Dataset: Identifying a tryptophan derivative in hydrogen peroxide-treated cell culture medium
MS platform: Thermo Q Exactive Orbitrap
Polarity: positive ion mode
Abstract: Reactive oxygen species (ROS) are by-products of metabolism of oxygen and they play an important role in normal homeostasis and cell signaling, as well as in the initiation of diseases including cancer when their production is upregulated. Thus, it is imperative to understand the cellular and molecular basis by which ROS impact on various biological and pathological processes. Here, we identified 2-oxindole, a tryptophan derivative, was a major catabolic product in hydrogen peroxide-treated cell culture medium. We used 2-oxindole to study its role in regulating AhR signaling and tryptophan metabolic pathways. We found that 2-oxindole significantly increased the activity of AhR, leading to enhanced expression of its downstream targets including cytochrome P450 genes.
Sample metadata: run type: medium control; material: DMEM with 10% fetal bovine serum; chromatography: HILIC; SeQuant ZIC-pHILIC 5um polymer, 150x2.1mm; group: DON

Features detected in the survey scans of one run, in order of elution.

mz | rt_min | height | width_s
427.0943 | 13.54 | 1.2e5 | 15
428.0910 | 13.54 | 1.0e5 | 15
442.1460 | 13.54 | 6.9e4 | 14
431.1015 | 13.54 | 4.3e4 | 15
449.0761 | 13.54 | 3.5e4 | 15
464.1278 | 13.54 | 2.6e4 | 13
139.0501 | 13.56 | 6.4e4 | 108
450.0728 | 13.56 | 2.9e4 | 15
141.0508 | 13.58 | 2.9e5 | 142
124.0412 | 13.58 | 1.0e5 | 17
166.0642 | 13.58 | 7.0e4 | 148
432.0982 | 13.58 | 3.7e4 | 14
212.0398 | 13.60 | 4.3e4 | 14
201.9833 | 13.67 | 5.0e4 | 12
101.1078 | 13.72 | 4.7e4 | 22
220.9248 | 13.72 | 2.5e4 | 32
142.9480 | 13.81 | 4.8e4 | 25
125.0380 | 13.83 | 1.2e5 | 155
223.9443 | 13.90 | 4.2e4 | 37
164.9203 | 13.93 | 1.2e5 | 35
239.9218 | 13.95 | 3.7e4 | 38
242.6411 | 13.97 | 7.2e4 | 17
148.0602 | 14.00 | 9.3e4 | 29
106.0502 | 14.00 | 3.8e4 | 29
262.0497 | 14.04 | 5.5e4 | 34
277.1021 | 14.04 | 3.2e4 | 12
120.0657 | 14.07 | 1.6e5 | 31
311.0955 | 14.07 | 1.1e5 | 21
240.9559 | 14.07 | 7.4e4 | 35
130.0499 | 14.07 | 5.0e4 | 39
308.0789 | 14.09 | 1.5e5 | 18
310.5939 | 14.09 | 3.1e4 | 15
307.5806 | 14.11 | 2.3e5 | 18
312.0988 | 14.11 | 2.1e5 | 18
212.1501 | 14.11 | 8.1e4 | 17
614.1548 | 14.11 | 7.9e4 | 18
309.5905 | 14.11 | 7.3e4 | 16
623.1918 | 14.11 | 6.2e4 | 16
615.1520 | 14.11 | 5.2e4 | 18
621.1847 | 14.11 | 3.0e4 | 19
